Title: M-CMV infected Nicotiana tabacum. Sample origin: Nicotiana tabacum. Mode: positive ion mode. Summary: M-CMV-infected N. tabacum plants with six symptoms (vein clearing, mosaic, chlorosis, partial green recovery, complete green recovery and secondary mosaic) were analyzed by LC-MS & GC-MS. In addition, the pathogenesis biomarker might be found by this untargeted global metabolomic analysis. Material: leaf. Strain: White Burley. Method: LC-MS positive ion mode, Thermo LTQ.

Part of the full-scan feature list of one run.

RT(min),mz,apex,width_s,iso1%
5.61,644.5,1.4e4,3,64
5.61,609.9,1.4e4,4,-
5.61,671.4,1.3e4,3,-
5.61,913.8,1.3e4,3,-
5.61,294.4,1.3e4,3,-
5.61,991.8,1.3e4,5,-
5.61,669.8,1.3e4,2,-
5.61,781.8,1.2e4,4,-
5.61,369.4,1.2e4,3,-
5.62,309.3,4.2e4,2,-
5.62,627.8,3.9e4,2,60
5.62,790.5,3.7e4,7,-
5.62,307.4,3.4e4,3,-
5.62,853.8,2.4e4,12,-
5.62,313.3,2.4e4,2,-
5.62,889.8,2.1e4,4,-
5.62,630.0,1.9e4,3,-
5.62,789.8,1.8e4,2,-
5.62,851.0,1.8e4,3,-
5.62,859.8,1.7e4,5,-
5.62,929.7,1.6e4,9,-
5.62,473.6,1.3e4,3,-
5.62,482.4,1.2e4,5,-
5.62,351.5,2.3e4,3,-
5.62,975.5,2.2e4,4,-
5.62,468.6,1.6e4,2,-
5.62,925.7,1.6e4,12,-
5.62,977.8,1.6e4,3,-
5.62,796.8,1.5e4,4,-
5.62,580.1,1.4e4,8,-
5.62,867.0,1.4e4,4,-
5.62,429.4,1.4e4,9,-
5.62,757.8,1.3e4,3,-
5.62,373.4,1.2e4,2,-
5.63,292.3,4.9e4,2,32
5.63,380.4,3.6e4,3,-
5.63,496.6,2.7e4,3,45
5.63,372.3,2.6e4,4,-
5.63,385.5,1.8e4,6,-
5.63,341.5,1.7e4,2,-
5.63,303.2,1.2e4,2,-
5.64,296.0,2.7e4,6,-
5.64,336.4,2.6e4,3,-
5.64,335.4,1.6e4,5,-
5.64,346.3,4.5e4,5,-
5.64,776.3,2.8e4,2,-
5.64,449.6,2.3e4,4,44
5.64,394.4,1.8e4,4,-
5.64,624.0,1.6e4,2,-
5.65,443.6,4.9e4,3,-
5.65,613.6,3.7e4,4,-
5.65,270.4,3.4e4,2,-
5.65,614.7,2.6e4,3,-
5.65,775.3,2.3e4,3,-
5.66,427.4,2.5e4,3,42
5.67,272.3,1.7e4,6,-
5.67,837.7,1.4e4,3,59
5.67,538.2,6.9e4,2,40
5.67,975.9,2.5e4,2,-
5.67,936.5,1.8e4,7,-
5.68,193.1,1.7e4,8,-
5.68,930.5,1.6e4,8,-
5.68,900.8,1.5e4,3,-
5.68,334.3,1.2e4,2,-
5.69,878.8,2.7e4,10,-
5.69,412.4,2.3e4,3,-
5.69,349.6,2.1e4,4,-
5.69,917.9,1.8e4,6,-
5.69,564.5,1.7e4,4,58
5.69,980.0,1.4e4,3,-
5.70,865.4,1.5e4,3,-
5.70,828.1,1.2e4,3,-
5.70,844.4,1.2e4,5,-
5.70,271.3,5.8e4,2,-
5.70,300.5,4.4e4,2,-
5.70,666.5,2.1e4,12,-
5.70,323.4,1.5e4,6,-
5.70,997.4,1.5e4,4,-
5.70,403.5,1.2e4,6,-
5.71,833.3,4.7e4,5,-
5.71,834.2,4.2e4,7,73
5.71,823.7,2.6e4,6,79
5.71,322.6,2.4e4,3,-
5.71,885.0,2.0e4,7,-
5.71,615.4,1.9e4,11,-
5.71,854.6,1.9e4,4,-
5.71,817.7,1.9e4,3,59
5.71,381.4,1.8e4,3,-
5.71,782.2,1.6e4,3,-
5.71,347.2,1.5e4,3,-
5.71,892.0,1.3e4,5,-
5.71,599.7,1.2e4,2,-
5.72,909.8,5.9e4,12,-
5.72,951.8,4.9e4,4,59
5.72,888.7,4.2e4,10,35
5.72,952.8,3.2e4,4,-
5.72,278.5,3.0e4,4,-
5.72,829.8,3.0e4,2,46
5.72,826.9,2.6e4,6,82
5.72,924.7,2.5e4,3,-
5.72,601.5,2.5e4,2,-
5.72,669.5,2.2e4,3,-
5.72,911.8,2.2e4,10,-
5.72,209.2,2.2e4,10,-
5.72,947.6,2.0e4,2,-
5.72,836.5,2.0e4,8,-
5.72,918.5,1.9e4,6,-
5.72,654.7,1.9e4,6,36
5.72,882.8,1.6e4,9,-
5.72,169.1,1.6e4,8,-
5.72,917.6,1.5e4,6,-
5.72,991.8,1.5e4,4,-
5.72,928.2,1.5e4,2,-
5.72,982.1,1.4e4,10,-
5.72,388.5,1.3e4,2,-
5.72,974.6,1.3e4,7,-
5.72,840.0,1.2e4,6,-
5.72,857.7,1.2e4,7,-
5.72,787.0,1.2e4,6,-
5.73,311.4,5.7e4,2,33
5.73,721.8,5.4e4,8,54
5.73,289.4,5.2e4,2,-
5.73,754.6,2.4e4,6,-
5.73,820.7,2.0e4,5,-
5.73,290.3,1.9e4,3,-
5.73,863.9,1.8e4,7,-
5.73,883.9,1.5e4,4,-
5.73,786.7,1.5e4,11,-
5.73,802.1,1.4e4,2,-
5.73,943.6,1.2e4,4,-
5.73,567.9,3.1e4,3,-
5.73,703.5,3.0e4,3,-
5.73,905.9,2.9e4,5,-
5.73,808.6,1.7e4,6,62
5.73,357.4,1.6e4,2,-
5.73,816.2,1.4e4,2,-
5.73,233.2,1.3e4,7,-
5.73,835.9,1.2e4,6,-
5.74,832.2,5.3e4,5,-
5.74,825.8,3.1e4,6,-
5.74,745.8,2.9e4,3,50
5.74,903.7,2.7e4,9,79
5.74,882.1,2.0e4,5,-
5.74,641.8,1.6e4,4,-
5.74,760.9,1.4e4,2,-
5.74,683.6,1.4e4,4,-
5.74,643.7,1.3e4,11,-
5.74,986.3,1.3e4,4,-
5.75,448.1,2.5e4,4,-
5.75,878.4,2.3e4,3,-
5.75,447.4,1.7e4,3,-
5.75,612.4,1.6e4,6,-
5.75,916.9,1.2e4,6,-
5.75,783.8,5.8e4,3,43
5.75,785.9,2.1e4,6,-
5.75,759.8,1.2e4,12,-
5.76,282.4,4.7e4,2,18
5.76,946.6,1.2e4,7,-
5.77,568.6,3.1e4,3,-
5.77,551.4,2.4e4,3,37
5.77,999.6,2.4e4,4,-
5.77,918.8,1.6e4,18,-
5.77,599.5,1.6e4,4,-
5.77,912.7,1.5e4,14,-
5.77,920.8,1.3e4,4,-
5.78,614.4,4.2e4,8,-
5.78,331.3,3.3e4,2,-
5.78,949.2,3.2e4,3,-
5.78,795.8,3.0e4,5,-
5.78,681.7,2.8e4,4,-
5.78,421.2,2.5e4,3,-
5.78,999.0,2.4e4,2,-
5.78,569.6,2.1e4,5,-
5.78,667.6,2.1e4,7,-
5.78,804.5,1.5e4,5,-
5.78,803.0,1.5e4,8,-
5.78,947.2,1.5e4,4,-
5.78,930.9,1.3e4,4,-
5.78,797.7,5.9e4,3,-
5.78,820.8,2.0e4,13,-
5.78,948.7,1.5e4,4,-
5.78,855.9,1.2e4,5,-
5.78,129.0,1.2e4,18,-
5.79,862.8,2.6e4,11,-
5.79,379.4,2.3e4,4,-
5.79,400.2,2.0e4,2,-
5.79,998.5,1.8e4,7,-
5.79,821.9,1.7e4,9,-
5.79,813.7,1.7e4,10,-
5.79,926.0,1.6e4,6,78
5.79,973.9,1.4e4,7,-
5.79,716.5,1.4e4,3,-
5.79,337.4,1.3e4,8,-
5.80,159.0,4.5e4,30,-
5.80,160.4,4.0e4,5,-
5.80,906.2,3.2e4,5,-
5.80,706.9,2.5e4,8,-
5.80,749.9,2.3e4,4,49
5.80,848.7,2.2e4,18,-
5.80,192.2,1.8e4,7,-
